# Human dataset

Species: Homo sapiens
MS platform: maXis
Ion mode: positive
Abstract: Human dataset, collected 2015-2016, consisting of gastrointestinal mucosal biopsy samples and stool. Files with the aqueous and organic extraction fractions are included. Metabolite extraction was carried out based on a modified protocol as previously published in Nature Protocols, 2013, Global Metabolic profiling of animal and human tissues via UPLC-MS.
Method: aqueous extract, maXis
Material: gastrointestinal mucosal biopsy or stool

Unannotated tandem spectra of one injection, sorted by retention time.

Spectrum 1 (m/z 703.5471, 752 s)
- 170.011 : 3
- 179.065 : 3
- 184.031 : 3
- 184.079 : 14
- 225.129 : 3
- 258.139 : 3
- 271.098 : 3
- 287.831 : 3
- 320.204 : 3
- 327.232 : 3
- 338.198 : 5
- 349.106 : 3
- 356.240 : 5
- 359.227 : 3
- 375.267 : 3
- 377.892 : 3
- 409.143 : 3
- 427.843 : 3
- 595.322 : 3
- 688.700 : 3
- 695.617 : 3
- 703.549 : 100

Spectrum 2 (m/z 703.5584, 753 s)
- 124.097 : 3
- 132.094 : 4
- 163.004 : 3
- 184.082 : 17
- 186.094 : 3
- 203.938 : 3
- 211.033 : 3
- 257.265 : 4
- 273.220 : 3
- 276.757 : 3
- 327.221 : 3
- 338.206 : 9
- 352.424 : 3
- 365.230 : 5
- 374.246 : 4
- 382.719 : 4
- 400.248 : 3
- 409.257 : 3
- 535.014 : 3
- 561.557 : 4
- 579.958 : 3
- 703.559 : 100

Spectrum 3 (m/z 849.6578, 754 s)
- 97.028 : 2
- 117.099 : 2
- 132.118 : 3
- 169.193 : 2
- 184.087 : 3
- 190.908 : 2
- 191.133 : 2
- 213.235 : 3
- 225.127 : 2
- 257.257 : 2
- 263.846 : 2
- 293.998 : 2
- 334.188 : 2
- 413.652 : 2
- 490.195 : 2
- 519.272 : 4
- 567.271 : 2
- 570.247 : 2
- 650.235 : 2
- 758.976 : 2
- 845.663 : 2
- 849.658 : 100

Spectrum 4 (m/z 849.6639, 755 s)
- 111.127 : 2
- 144.085 : 2
- 155.185 : 3
- 161.126 : 2
- 167.114 : 2
- 176.144 : 2
- 180.092 : 2
- 204.107 : 2
- 215.240 : 2
- 257.254 : 2
- 259.177 : 2
- 264.277 : 3
- 267.272 : 2
- 297.254 : 2
- 302.220 : 2
- 423.256 : 2
- 453.983 : 2
- 662.649 : 3
- 837.798 : 2
- 846.693 : 3
- 847.562 : 3
- 849.666 : 100

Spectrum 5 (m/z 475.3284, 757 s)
- 62.008 : 8
- 118.075 : 7
- 134.118 : 7
- 136.085 : 9
- 172.929 : 6
- 250.718 : 7
- 251.063 : 69
- 251.124 : 7
- 252.068 : 11
- 255.172 : 6
- 284.115 : 6
- 289.183 : 6
- 298.173 : 6
- 307.129 : 100
- 309.136 : 8
- 363.199 : 40
- 364.199 : 30
- 380.254 : 6
- 381.122 : 8
- 399.298 : 9
- 419.261 : 9
- 473.187 : 6

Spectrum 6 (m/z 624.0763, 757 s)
- 393.997 : 4
- 415.997 : 2
- 456.018 : 3
- 476.029 : 4
- 478.022 : 6
- 540.041 : 14
- 541.046 : 2
- 558.055 : 5
- 622.071 : 100
- 624.072 : 3

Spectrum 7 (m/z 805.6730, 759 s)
- 113.146 : 5
- 146.947 : 5
- 175.090 : 6
- 176.149 : 4
- 184.088 : 14
- 212.994 : 4
- 270.029 : 5
- 284.026 : 5
- 297.061 : 5
- 301.307 : 5
- 316.009 : 4
- 329.370 : 5
- 433.004 : 7
- 436.719 : 6
- 497.324 : 5
- 520.564 : 4
- 524.189 : 6
- 614.912 : 6
- 661.492 : 5
- 803.687 : 5
- 803.732 : 5
- 805.669 : 100

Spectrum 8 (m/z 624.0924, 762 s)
- 331.985 : 2
- 394.010 : 4
- 414.015 : 3
- 416.010 : 3
- 456.030 : 3
- 476.038 : 5
- 478.034 : 7
- 540.058 : 13
- 541.064 : 3
- 558.071 : 6
- 622.088 : 100
- 624.092 : 5

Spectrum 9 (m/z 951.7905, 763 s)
- 117.098 : 4
- 134.104 : 5
- 166.076 : 5
- 173.141 : 5
- 190.928 : 5
- 213.237 : 5
- 257.262 : 5
- 258.270 : 5
- 297.219 : 4
- 300.973 : 6
- 346.334 : 4
- 376.353 : 5
- 419.277 : 7
- 425.166 : 5
- 487.888 : 4
- 554.684 : 5
- 634.396 : 4
- 700.186 : 5
- 741.480 : 4
- 888.491 : 5
- 923.039 : 5
- 951.786 : 100

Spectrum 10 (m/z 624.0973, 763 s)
- 331.990 : 3
- 394.010 : 4
- 414.020 : 3
- 416.015 : 3
- 456.032 : 5
- 476.043 : 5
- 478.037 : 7
- 540.059 : 19
- 558.069 : 7
- 622.090 : 100
- 624.094 : 3

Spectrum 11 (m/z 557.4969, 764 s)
- 117.973 : 7
- 153.118 : 7
- 157.112 : 8
- 189.199 : 7
- 225.141 : 7
- 237.141 : 7
- 257.839 : 7
- 261.253 : 8
- 268.975 : 8
- 271.168 : 7
- 289.194 : 13
- 331.188 : 7
- 333.228 : 10
- 356.196 : 7
- 375.297 : 8
- 389.247 : 10
- 449.373 : 7
- 459.369 : 7
- 513.403 : 7
- 514.214 : 7
- 554.468 : 7
- 557.492 : 100

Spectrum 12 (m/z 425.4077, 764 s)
- 140.012 : 20
- 143.015 : 18
- 159.017 : 34
- 164.996 : 15
- 167.057 : 27
- 171.017 : 17
- 173.030 : 30
- 174.032 : 14
- 175.015 : 25
- 181.070 : 16
- 183.062 : 21
- 185.008 : 22
- 187.034 : 15
- 188.005 : 14
- 189.022 : 39
- 199.043 : 21
- 241.100 : 21
- 255.123 : 15
- 256.124 : 15
- 342.229 : 17
- 344.232 : 19
- 425.402 : 100

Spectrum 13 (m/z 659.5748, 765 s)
- 125.104 : 5
- 136.075 : 8
- 159.999 : 4
- 163.051 : 5
- 211.048 : 7
- 247.244 : 4
- 273.154 : 5
- 273.309 : 5
- 280.989 : 5
- 316.055 : 5
- 321.277 : 5
- 323.266 : 5
- 327.274 : 5
- 332.984 : 5
- 348.928 : 5
- 361.375 : 4
- 409.331 : 4
- 577.418 : 5
- 580.489 : 5
- 634.192 : 5
- 657.598 : 5
- 659.573 : 100

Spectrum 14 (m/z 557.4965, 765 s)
- 95.106 : 11
- 133.083 : 14
- 151.931 : 12
- 163.165 : 11
- 169.052 : 12
- 213.066 : 11
- 228.142 : 11
- 234.108 : 11
- 235.942 : 11
- 250.214 : 15
- 257.276 : 10
- 284.965 : 12
- 333.220 : 12
- 376.361 : 12
- 399.310 : 10
- 404.839 : 11
- 422.318 : 10
- 426.003 : 11
- 458.259 : 10
- 478.350 : 15
- 487.374 : 12
- 557.499 : 100

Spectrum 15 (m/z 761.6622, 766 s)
- 98.994 : 3
- 123.110 : 3
- 125.013 : 5
- 165.174 : 3
- 166.084 : 3
- 168.088 : 3
- 170.001 : 3
- 184.095 : 100
- 185.097 : 4
- 186.100 : 3
- 207.097 : 3
- 242.991 : 3
- 367.351 : 3
- 379.985 : 3
- 399.297 : 3
- 422.783 : 3
- 591.241 : 3
- 633.530 : 3
- 648.062 : 3
- 719.000 : 3
- 758.095 : 3
- 761.664 : 51

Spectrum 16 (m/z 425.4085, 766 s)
- 116.984 : 17
- 116.999 : 17
- 131.019 : 18
- 141.005 : 30
- 167.053 : 16
- 171.014 : 18
- 173.003 : 24
- 175.010 : 18
- 177.012 : 17
- 179.022 : 17
- 181.078 : 16
- 185.012 : 16
- 187.008 : 24
- 187.027 : 23
- 187.050 : 29
- 189.025 : 20
- 191.030 : 14
- 203.038 : 16
- 311.206 : 15
- 313.309 : 13
- 341.243 : 16
- 425.407 : 100

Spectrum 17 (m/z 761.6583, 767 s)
- 110.118 : 3
- 125.014 : 3
- 138.073 : 3
- 183.924 : 3
- 184.093 : 100
- 185.098 : 9
- 186.092 : 4
- 187.079 : 3
- 187.100 : 3
- 236.183 : 3
- 254.887 : 3
- 286.312 : 3
- 315.305 : 3
- 323.243 : 3
- 339.323 : 4
- 349.280 : 3
- 459.900 : 3
- 622.436 : 3
- 647.722 : 3
- 715.421 : 4
- 758.529 : 3
- 761.657 : 96

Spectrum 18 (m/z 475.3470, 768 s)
- 109.115 : 12
- 132.865 : 13
- 133.117 : 13
- 136.081 : 13
- 177.111 : 11
- 221.164 : 14
- 222.137 : 10
- 251.074 : 100
- 252.071 : 13
- 253.082 : 12
- 261.161 : 12
- 273.189 : 10
- 303.224 : 14
- 307.143 : 45
- 308.148 : 17
- 342.357 : 13
- 363.210 : 81
- 364.212 : 30
- 377.177 : 12
- 419.275 : 17
- 435.407 : 12
- 472.454 : 10

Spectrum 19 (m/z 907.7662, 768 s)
- 102.105 : 3
- 108.098 : 5
- 113.142 : 4
- 117.105 : 4
- 132.128 : 5
- 133.100 : 5
- 161.142 : 4
- 169.215 : 4
- 178.137 : 4
- 220.186 : 4
- 257.279 : 4
- 267.025 : 5
- 267.129 : 4
- 349.343 : 3
- 354.324 : 4
- 380.129 : 4
- 433.394 : 4
- 467.919 : 4
- 551.387 : 4
- 769.336 : 4
- 829.641 : 3
- 907.768 : 100

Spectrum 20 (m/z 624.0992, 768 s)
- 331.988 : 2
- 351.998 : 2
- 394.012 : 4
- 414.018 : 2
- 416.015 : 3
- 456.034 : 5
- 476.041 : 3
- 478.041 : 7
- 540.063 : 16
- 541.062 : 2
- 558.077 : 6
- 622.095 : 100
- 624.107 : 2

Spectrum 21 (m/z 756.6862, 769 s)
- 121.110 : 7
- 124.097 : 7
- 125.013 : 7
- 131.121 : 13
- 184.090 : 100
- 208.011 : 7
- 219.128 : 7
- 220.156 : 7
- 257.272 : 10
- 258.130 : 7
- 285.296 : 13
- 315.319 : 13
- 335.242 : 7
- 336.980 : 8
- 349.025 : 8
- 355.139 : 8
- 363.325 : 7
- 381.418 : 7
- 473.159 : 7
- 489.460 : 7
- 532.264 : 7
- 551.569 : 12

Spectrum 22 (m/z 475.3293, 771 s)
- 117.097 : 11
- 134.991 : 10
- 149.141 : 9
- 251.068 : 100
- 252.069 : 9
- 264.854 : 10
- 269.076 : 11
- 283.006 : 8
- 307.134 : 59
- 307.177 : 10
- 308.141 : 16
- 325.146 : 15
- 331.299 : 9
- 341.320 : 10
- 351.147 : 9
- 361.775 : 10
- 363.198 : 39
- 364.199 : 14
- 374.735 : 9
- 382.990 : 9
- 419.266 : 11
- 475.326 : 15

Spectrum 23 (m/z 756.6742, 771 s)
- 113.141 : 16
- 132.124 : 20
- 133.094 : 16
- 133.124 : 13
- 147.116 : 12
- 155.182 : 13
- 175.146 : 14
- 176.149 : 14
- 183.224 : 13
- 184.088 : 100
- 190.920 : 16
- 213.240 : 12
- 250.968 : 12
- 285.299 : 14
- 287.181 : 12
- 313.279 : 14
- 315.307 : 42
- 316.316 : 12
- 454.814 : 12
- 550.165 : 12
- 617.703 : 12
- 679.608 : 15

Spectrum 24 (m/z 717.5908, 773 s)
- 128.170 : 8
- 184.084 : 42
- 186.087 : 8
- 214.194 : 7
- 252.282 : 9
- 264.289 : 11
- 266.870 : 8
- 273.289 : 9
- 282.317 : 7
- 298.992 : 7
- 305.211 : 7
- 307.127 : 7
- 327.251 : 8
- 331.280 : 7
- 362.327 : 7
- 375.271 : 7
- 410.333 : 8
- 476.967 : 9
- 489.851 : 8
- 519.296 : 8
- 617.181 : 8
- 717.591 : 100

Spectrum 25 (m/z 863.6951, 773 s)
- 156.115 : 4
- 160.925 : 5
- 186.090 : 4
- 260.992 : 5
- 264.285 : 7
- 282.016 : 4
- 306.034 : 4
- 319.233 : 4
- 322.040 : 4
- 410.925 : 4
- 414.172 : 4
- 415.163 : 4
- 415.710 : 3
- 440.909 : 5
- 467.146 : 4
- 606.590 : 4
- 715.990 : 4
- 754.405 : 5
- 807.984 : 4
- 833.617 : 4
- 856.720 : 4
- 863.695 : 100

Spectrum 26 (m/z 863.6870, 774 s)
- 117.105 : 4
- 129.095 : 4
- 184.082 : 4
- 195.072 : 4
- 204.094 : 4
- 242.926 : 3
- 247.073 : 4
- 248.127 : 4
- 253.169 : 5
- 261.912 : 4
- 274.240 : 4
- 286.286 : 4
- 301.289 : 7
- 339.094 : 4
- 345.367 : 4
- 352.825 : 4
- 375.044 : 4
- 415.268 : 5
- 489.872 : 5
- 545.704 : 5
- 862.020 : 4
- 863.685 : 100

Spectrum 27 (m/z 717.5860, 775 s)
- 170.945 : 9
- 184.085 : 44
- 184.118 : 9
- 211.169 : 10
- 264.278 : 27
- 265.289 : 13
- 268.151 : 8
- 272.265 : 8
- 284.824 : 8
- 297.276 : 8
- 328.263 : 8
- 381.365 : 8
- 388.059 : 8
- 423.242 : 9
- 445.441 : 9
- 461.124 : 8
- 537.954 : 8
- 592.760 : 8
- 663.003 : 8
- 670.991 : 9
- 714.165 : 9
- 717.587 : 100

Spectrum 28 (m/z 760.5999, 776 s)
- 104.942 : 2
- 114.054 : 3
- 125.001 : 6
- 146.980 : 2
- 166.135 : 2
- 170.089 : 3
- 172.968 : 2
- 177.128 : 2
- 184.078 : 100
- 184.126 : 3
- 185.082 : 9
- 233.127 : 3
- 265.274 : 3
- 275.141 : 3
- 286.718 : 3
- 287.281 : 2
- 463.115 : 2
- 490.237 : 2
- 524.393 : 4
- 577.543 : 3
- 621.204 : 3
- 634.948 : 2

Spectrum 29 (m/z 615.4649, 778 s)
- 84.032 : 10
- 140.003 : 11
- 153.090 : 9
- 162.905 : 9
- 187.991 : 10
- 200.861 : 9
- 248.090 : 9
- 263.220 : 9
- 270.232 : 9
- 273.227 : 9
- 274.922 : 9
- 291.213 : 9
- 291.240 : 12
- 315.226 : 11
- 333.111 : 9
- 351.184 : 9
- 378.335 : 9
- 548.995 : 9
- 557.137 : 14
- 595.346 : 9
- 611.873 : 10
- 615.463 : 100

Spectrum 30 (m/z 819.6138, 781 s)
- 137.137 : 6
- 155.014 : 5
- 170.204 : 6
- 184.075 : 34
- 185.080 : 8
- 204.090 : 7
- 258.245 : 6
- 282.286 : 6
- 283.996 : 6
- 310.171 : 5
- 345.184 : 6
- 352.304 : 6
- 413.287 : 7
- 424.133 : 6
- 459.157 : 7
- 512.361 : 6
- 535.150 : 6
- 541.390 : 6
- 620.630 : 6
- 633.560 : 8
- 816.657 : 5
- 819.618 : 100

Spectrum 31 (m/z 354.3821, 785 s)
- 95.088 : 8
- 100.115 : 7
- 115.965 : 8
- 125.001 : 13
- 125.020 : 6
- 171.997 : 7
- 184.078 : 14
- 191.054 : 7
- 200.200 : 6
- 205.104 : 6
- 222.110 : 6
- 233.228 : 7
- 254.245 : 7
- 264.270 : 7
- 270.058 : 8
- 284.300 : 28
- 285.306 : 12
- 290.908 : 7
- 307.818 : 8
- 312.318 : 7
- 313.233 : 8
- 354.381 : 100

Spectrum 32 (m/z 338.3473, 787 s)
- 93.071 : 66
- 97.063 : 51
- 100.079 : 57
- 109.102 : 52
- 111.082 : 50
- 121.104 : 56
- 144.023 : 50
- 145.108 : 52
- 147.112 : 50
- 156.148 : 70
- 167.148 : 100
- 184.175 : 61
- 191.181 : 58
- 209.081 : 50
- 237.192 : 60
- 251.181 : 58
- 251.237 : 79
- 254.303 : 64
- 262.270 : 54
- 312.186 : 55
- 321.311 : 73
- 338.345 : 94

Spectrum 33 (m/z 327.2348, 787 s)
- 91.065 : 15
- 149.964 : 12
- 199.039 : 11
- 199.895 : 13
- 211.112 : 11
- 213.052 : 11
- 217.016 : 12
- 217.890 : 13
- 220.892 : 20
- 228.899 : 20
- 230.861 : 11
- 235.902 : 11
- 238.887 : 16
- 246.887 : 12
- 256.283 : 13
- 261.898 : 12
- 283.143 : 11
- 283.174 : 11
- 285.294 : 19
- 305.021 : 12
- 325.214 : 18
- 327.233 : 100

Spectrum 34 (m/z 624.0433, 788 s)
- 289.952 : 2
- 331.958 : 3
- 393.978 : 4
- 413.986 : 3
- 415.980 : 2
- 455.997 : 3
- 476.004 : 4
- 477.995 : 7
- 540.015 : 14
- 541.019 : 2
- 558.025 : 5
- 622.041 : 100
- 624.046 : 2

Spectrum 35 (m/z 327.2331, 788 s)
- 89.061 : 10
- 103.075 : 10
- 109.106 : 11
- 115.967 : 19
- 135.123 : 10
- 138.965 : 10
- 139.120 : 13
- 149.022 : 13
- 177.169 : 11
- 187.107 : 12
- 192.873 : 11
- 200.878 : 11
- 204.865 : 11
- 211.114 : 11
- 215.896 : 16
- 245.891 : 11
- 282.136 : 11
- 285.155 : 11
- 286.321 : 10
- 325.138 : 11
- 325.221 : 21
- 327.237 : 100

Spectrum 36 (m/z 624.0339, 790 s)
- 331.956 : 2
- 333.948 : 2
- 393.971 : 4
- 413.980 : 3
- 415.974 : 4
- 455.986 : 4
- 475.997 : 4
- 477.991 : 7
- 540.009 : 15
- 541.010 : 4
- 558.019 : 6
- 622.032 : 100
- 624.038 : 4

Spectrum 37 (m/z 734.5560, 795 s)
- 99.042 : 6
- 125.005 : 7
- 146.907 : 5
- 155.005 : 5
- 183.032 : 6
- 184.071 : 100
- 185.076 : 19
- 186.076 : 10
- 195.117 : 5
- 223.210 : 5
- 247.209 : 5
- 265.254 : 6
- 274.099 : 5
- 315.814 : 7
- 389.334 : 9
- 392.281 : 6
- 505.957 : 7
- 545.528 : 9
- 731.544 : 18
- 731.640 : 5
- 732.563 : 10
- 734.551 : 10

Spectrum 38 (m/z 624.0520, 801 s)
- 274.942 : 2
- 331.962 : 4
- 393.982 : 4
- 413.987 : 3
- 415.984 : 3
- 456.000 : 4
- 476.007 : 5
- 478.002 : 8
- 540.021 : 20
- 541.023 : 3
- 558.033 : 7
- 622.047 : 100
- 624.057 : 4

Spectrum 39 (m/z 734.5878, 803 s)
- 113.003 : 6
- 125.003 : 9
- 156.189 : 5
- 179.113 : 5
- 184.079 : 100
- 185.078 : 9
- 209.129 : 5
- 290.109 : 6
- 310.318 : 9
- 341.341 : 5
- 417.107 : 6
- 425.082 : 6
- 485.804 : 5
- 523.326 : 5
- 570.227 : 5
- 584.984 : 6
- 591.570 : 5
- 661.371 : 5
- 731.595 : 16
- 732.563 : 8
- 732.596 : 12
- 734.599 : 6

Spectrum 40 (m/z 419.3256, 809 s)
- 114.090 : 10
- 125.004 : 8
- 135.087 : 10
- 138.075 : 9
- 142.058 : 9
- 145.070 : 10
- 149.025 : 100
- 150.040 : 11
- 154.071 : 8
- 172.114 : 8
- 184.075 : 15
- 210.911 : 9
- 211.061 : 10
- 264.077 : 9
- 284.829 : 9
- 330.149 : 11
- 336.198 : 8
- 338.201 : 10
- 353.377 : 8
- 375.356 : 8
- 403.184 : 8
- 417.389 : 13

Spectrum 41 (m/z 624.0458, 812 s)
- 331.959 : 4
- 393.978 : 5
- 413.984 : 3
- 415.978 : 4
- 455.998 : 4
- 476.001 : 5
- 477.998 : 6
- 540.017 : 18
- 541.016 : 3
- 558.022 : 6
- 622.041 : 100

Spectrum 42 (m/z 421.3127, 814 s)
- 140.011 : 6
- 144.947 : 6
- 148.959 : 6
- 149.027 : 17
- 158.994 : 5
- 171.143 : 5
- 180.101 : 6
- 181.089 : 7
- 195.033 : 5
- 195.138 : 5
- 195.180 : 7
- 213.143 : 7
- 242.076 : 5
- 249.166 : 6
- 309.182 : 12
- 310.191 : 10
- 327.320 : 5
- 365.252 : 34
- 366.252 : 11
- 419.278 : 5
- 419.685 : 6
- 421.313 : 100

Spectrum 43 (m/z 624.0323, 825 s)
- 331.954 : 2
- 393.972 : 4
- 413.977 : 3
- 415.970 : 2
- 455.990 : 3
- 475.994 : 4
- 477.992 : 6
- 540.005 : 15
- 541.005 : 2
- 558.018 : 6
- 622.030 : 100
- 624.032 : 3

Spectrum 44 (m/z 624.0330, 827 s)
- 331.952 : 4
- 351.958 : 2
- 393.967 : 3
- 413.979 : 2
- 415.973 : 3
- 455.987 : 4
- 475.994 : 4
- 477.990 : 6
- 540.005 : 13
- 541.006 : 2
- 558.016 : 5
- 622.030 : 100
- 624.035 : 3

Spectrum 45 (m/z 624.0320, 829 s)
- 331.953 : 3
- 393.968 : 5
- 413.978 : 3
- 415.974 : 2
- 455.988 : 3
- 475.992 : 4
- 477.991 : 6
- 540.005 : 15
- 541.008 : 2
- 558.016 : 7
- 622.029 : 100
- 624.031 : 4

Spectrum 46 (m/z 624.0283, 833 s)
- 331.951 : 2
- 351.958 : 2
- 393.968 : 4
- 413.976 : 4
- 415.971 : 3
- 455.986 : 4
- 475.988 : 5
- 477.986 : 8
- 540.004 : 16
- 541.006 : 3
- 558.015 : 7
- 622.026 : 100
- 624.032 : 3

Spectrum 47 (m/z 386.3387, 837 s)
- 93.073 : 13
- 139.108 : 11
- 140.113 : 11
- 143.967 : 10
- 146.107 : 10
- 159.111 : 9
- 165.122 : 11
- 179.147 : 12
- 188.916 : 12
- 199.067 : 10
- 205.097 : 9
- 208.183 : 10
- 217.195 : 9
- 225.233 : 10
- 244.171 : 11
- 245.169 : 10
- 270.275 : 10
- 283.163 : 10
- 338.323 : 17
- 371.309 : 12
- 384.308 : 10
- 386.337 : 100

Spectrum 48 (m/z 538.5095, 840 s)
- 121.098 : 3
- 125.134 : 3
- 252.268 : 15
- 253.270 : 3
- 256.259 : 3
- 264.265 : 100
- 265.269 : 22
- 266.271 : 5
- 282.276 : 20
- 283.279 : 5
- 284.296 : 3
- 497.288 : 2
- 520.498 : 3
- 521.511 : 3

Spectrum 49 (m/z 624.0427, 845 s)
- 331.958 : 3
- 393.978 : 4
- 413.985 : 3
- 455.995 : 3
- 476.000 : 3
- 477.994 : 8
- 540.013 : 14
- 541.016 : 2
- 558.024 : 6
- 622.036 : 100
- 624.039 : 3

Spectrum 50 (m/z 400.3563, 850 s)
- 101.074 : 12
- 115.056 : 9
- 116.063 : 8
- 134.091 : 9
- 135.085 : 9
- 149.983 : 11
- 163.107 : 9
- 173.056 : 11
- 184.075 : 9
- 190.095 : 9
- 190.907 : 8
- 205.102 : 12
- 215.158 : 11
- 229.989 : 9
- 244.164 : 9
- 259.153 : 10
- 285.227 : 8
- 309.193 : 9
- 316.163 : 9
- 341.369 : 10
- 384.325 : 10
- 400.357 : 100

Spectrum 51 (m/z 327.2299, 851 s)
- 98.986 : 9
- 113.101 : 9
- 136.062 : 9
- 149.020 : 9
- 158.189 : 9
- 159.155 : 9
- 165.070 : 8
- 185.017 : 8
- 187.080 : 10
- 198.178 : 9
- 203.133 : 10
- 210.892 : 12
- 217.887 : 14
- 228.900 : 9
- 230.868 : 10
- 230.895 : 9
- 237.133 : 11
- 261.896 : 10
- 268.216 : 11
- 285.145 : 9
- 323.892 : 11
- 327.229 : 100

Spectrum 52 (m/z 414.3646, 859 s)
- 116.049 : 7
- 119.080 : 8
- 122.963 : 7
- 147.095 : 7
- 172.136 : 7
- 177.121 : 7
- 228.954 : 6
- 232.156 : 7
- 245.165 : 8
- 265.085 : 7
- 285.819 : 7
- 287.131 : 7
- 289.219 : 7
- 300.159 : 6
- 371.129 : 7
- 375.780 : 7
- 396.285 : 8
- 397.304 : 8
- 399.327 : 9
- 411.905 : 9
- 412.264 : 8
- 414.366 : 100

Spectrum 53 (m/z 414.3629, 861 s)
- 117.049 : 7
- 119.084 : 5
- 131.080 : 6
- 144.049 : 7
- 172.109 : 6
- 173.114 : 5
- 183.184 : 8
- 184.190 : 7
- 190.059 : 6
- 215.137 : 6
- 221.017 : 5
- 240.226 : 5
- 285.176 : 7
- 289.289 : 5
- 299.276 : 5
- 303.109 : 6
- 340.098 : 7
- 366.208 : 5
- 370.197 : 6
- 395.296 : 6
- 399.396 : 5
- 414.363 : 100

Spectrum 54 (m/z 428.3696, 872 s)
- 113.073 : 4
- 154.995 : 6
- 158.956 : 4
- 167.164 : 4
- 203.032 : 5
- 233.070 : 6
- 235.093 : 4
- 244.147 : 6
- 256.032 : 5
- 261.130 : 5
- 311.305 : 5
- 327.207 : 5
- 338.313 : 5
- 353.166 : 4
- 382.138 : 5
- 411.916 : 6
- 412.346 : 6
- 413.341 : 12
- 423.715 : 4
- 425.345 : 4
- 426.356 : 10
- 428.371 : 100

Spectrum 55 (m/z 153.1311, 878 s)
- 96.077 : 17
- 98.085 : 12
- 111.090 : 10
- 124.109 : 12
- 125.103 : 9
- 126.098 : 9
- 137.106 : 10
- 153.132 : 100

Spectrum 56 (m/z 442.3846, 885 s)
- 123.066 : 12
- 153.081 : 11
- 189.053 : 8
- 190.906 : 9
- 191.101 : 9
- 195.072 : 13
- 199.068 : 9
- 205.098 : 11
- 207.086 : 8
- 219.160 : 10
- 222.103 : 10
- 229.089 : 10
- 247.190 : 10
- 287.119 : 9
- 374.230 : 8
- 385.308 : 11
- 399.161 : 9
- 403.126 : 10
- 425.137 : 8
- 430.098 : 10
- 439.490 : 9
- 442.382 : 100

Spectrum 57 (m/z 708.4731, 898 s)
- 251.029 : 7
- 427.109 : 7
- 439.184 : 18
- 440.239 : 7
- 495.240 : 63
- 495.332 : 9
- 496.246 : 15
- 497.253 : 12
- 551.302 : 100
- 551.386 : 7
- 551.441 : 7
- 552.301 : 30
- 553.306 : 9
- 561.852 : 7
- 562.111 : 7
- 607.364 : 73
- 608.358 : 37
- 609.371 : 18
- 663.423 : 68
- 664.422 : 39
- 665.428 : 13
- 706.761 : 8

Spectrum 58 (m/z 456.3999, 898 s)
- 122.851 : 9
- 157.011 : 7
- 173.091 : 7
- 241.191 : 12
- 243.075 : 9
- 244.170 : 11
- 245.165 : 10
- 259.037 : 9
- 259.178 : 9
- 282.977 : 7
- 286.059 : 7
- 286.196 : 8
- 291.215 : 10
- 322.229 : 8
- 352.155 : 11
- 357.201 : 9
- 367.161 : 9
- 368.159 : 7
- 397.264 : 9
- 411.158 : 13
- 411.214 : 7
- 456.394 : 100

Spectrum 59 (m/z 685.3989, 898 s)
- 305.215 : 6
- 323.079 : 5
- 381.155 : 5
- 391.178 : 7
- 446.156 : 4
- 452.268 : 5
- 478.552 : 5
- 496.258 : 9
- 497.259 : 5
- 498.249 : 5
- 508.536 : 5
- 581.254 : 4
- 593.426 : 4
- 600.653 : 4
- 609.346 : 4
- 645.998 : 5
- 672.279 : 5
- 682.349 : 7
- 683.187 : 4
- 683.317 : 5
- 683.414 : 12
- 685.399 : 100

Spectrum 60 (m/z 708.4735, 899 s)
- 172.034 : 5
- 282.062 : 6
- 363.153 : 5
- 439.182 : 43
- 440.189 : 10
- 452.175 : 6
- 489.845 : 5
- 494.992 : 5
- 495.241 : 100
- 496.248 : 16
- 497.232 : 10
- 551.301 : 70
- 551.469 : 5
- 552.302 : 32
- 553.313 : 13
- 607.363 : 83
- 608.352 : 24
- 609.365 : 10
- 610.372 : 6
- 663.420 : 43
- 664.420 : 31
- 665.427 : 9

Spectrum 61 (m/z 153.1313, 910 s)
- 96.077 : 9
- 97.077 : 9
- 98.078 : 8
- 99.088 : 8
- 100.079 : 7
- 111.083 : 10
- 112.091 : 10
- 112.110 : 10
- 122.075 : 7
- 124.120 : 9
- 125.104 : 12
- 135.090 : 7
- 138.115 : 9
- 151.142 : 11
- 153.132 : 100

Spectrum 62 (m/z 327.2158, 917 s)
- 115.961 : 15
- 122.085 : 12
- 133.081 : 13
- 153.981 : 12
- 160.984 : 15
- 163.069 : 13
- 173.111 : 12
- 207.122 : 14
- 211.875 : 12
- 213.086 : 12
- 217.874 : 12
- 230.857 : 26
- 233.883 : 33
- 238.877 : 11
- 239.147 : 11
- 265.921 : 12
- 279.167 : 12
- 279.898 : 11
- 293.116 : 13
- 325.152 : 23
- 325.197 : 16
- 327.213 : 100

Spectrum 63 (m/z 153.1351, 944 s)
- 87.062 : 9
- 96.067 : 10
- 96.082 : 10
- 111.091 : 23
- 124.089 : 5
- 125.107 : 16
- 136.081 : 9
- 137.099 : 8
- 138.106 : 7
- 151.103 : 6
- 153.135 : 100
